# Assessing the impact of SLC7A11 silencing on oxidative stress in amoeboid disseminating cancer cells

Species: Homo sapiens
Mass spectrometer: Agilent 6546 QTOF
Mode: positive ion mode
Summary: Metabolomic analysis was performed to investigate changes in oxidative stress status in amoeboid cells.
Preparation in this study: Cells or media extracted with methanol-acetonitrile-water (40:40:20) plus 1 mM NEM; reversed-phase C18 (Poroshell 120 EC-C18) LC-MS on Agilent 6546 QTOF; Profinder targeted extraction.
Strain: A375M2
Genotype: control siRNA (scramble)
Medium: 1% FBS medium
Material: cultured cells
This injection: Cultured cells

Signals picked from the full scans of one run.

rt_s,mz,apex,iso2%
573,615.847,4.9e3,-
574,331.086,2.4e4,15
574,182.020,2.2e4,-
574,682.037,2.0e4,-
574,363.991,1.9e4,-
574,555.918,1.8e4,-
574,677.130,1.5e4,-
574,418.878,1.4e4,-
574,474.119,1.0e4,45
574,112.978,9.7e3,-
574,700.955,9.1e3,-
574,704.014,8.3e3,-
574,192.032,7.1e3,-
574,361.967,6.8e3,-
574,101.011,6.6e3,-
574,453.151,6.5e3,-
574,842.170,6.4e3,-
574,303.061,6.3e3,-
574,189.041,6.2e3,-
574,720.949,5.9e3,-
574,462.842,5.7e3,-
574,299.053,5.0e3,-
574,525.009,5.0e3,-
574,786.910,4.9e3,-
575,363.980,2.6e4,-
575,329.062,2.5e4,-
575,668.048,2.4e4,-
575,848.187,2.3e4,-
575,127.065,2.3e4,-
575,577.901,2.1e4,-
575,407.956,2.0e4,-
575,531.007,1.8e4,-
575,599.883,1.5e4,-
575,396.896,1.5e4,-
575,714.942,1.4e4,-
575,420.855,1.3e4,-
575,369.042,1.2e4,-
575,736.922,1.1e4,-
575,281.986,8.9e3,-
575,534.081,8.9e3,-
575,557.897,8.9e3,-
575,539.982,8.3e3,-
575,387.950,8.0e3,-
575,632.787,7.4e3,-
575,281.092,7.1e3,-
575,699.120,6.9e3,-
575,585.894,6.4e3,-
575,780.884,5.8e3,-
575,336.054,5.8e3,-
575,791.809,5.6e3,-
575,742.929,5.4e3,-
575,747.981,5.0e3,-
576,253.062,2.6e4,-
576,544.994,2.4e4,-
576,265.102,2.2e4,21
576,202.924,2.1e4,-
576,487.044,1.2e4,-
576,533.938,1.1e4,-
576,167.059,1.0e4,-
576,621.865,1.0e4,-
576,440.861,9.7e3,-
576,786.901,7.5e3,-
576,560.960,7.4e3,-
576,593.864,7.3e3,-
576,722.934,7.3e3,-
576,321.978,7.2e3,-
576,150.075,7.1e3,-
576,652.071,6.7e3,-
576,316.210,6.3e3,-
576,725.998,6.2e3,-
576,719.983,6.1e3,-
576,654.768,5.8e3,-
576,155.154,5.6e3,-
576,594.840,5.0e3,-
577,100.028,1.8e4,-
577,452.150,1.7e4,-
577,524.992,1.3e4,-
577,380.959,1.0e4,-
577,655.136,6.6e3,-
577,399.126,6.2e3,-
577,491.108,5.5e3,-
577,710.027,5.4e3,-
577,236.908,5.1e3,-
577,531.022,5.0e3,-
578,128.001,1.7e4,-
578,168.051,1.4e4,-
578,112.006,8.4e3,-
578,275.145,7.6e3,-
578,381.933,5.2e3,-
579,114.091,2.3e4,-
580,187.096,6.6e3,-
580,249.999,5.3e3,-
581,407.187,1.4e4,-
581,289.125,5.1e3,-
582,251.101,7.4e3,-
582,315.013,6.5e3,-
583,372.121,1.3e4,-
583,165.054,9.0e3,-
583,134.059,6.6e3,-
583,718.516,6.2e3,-
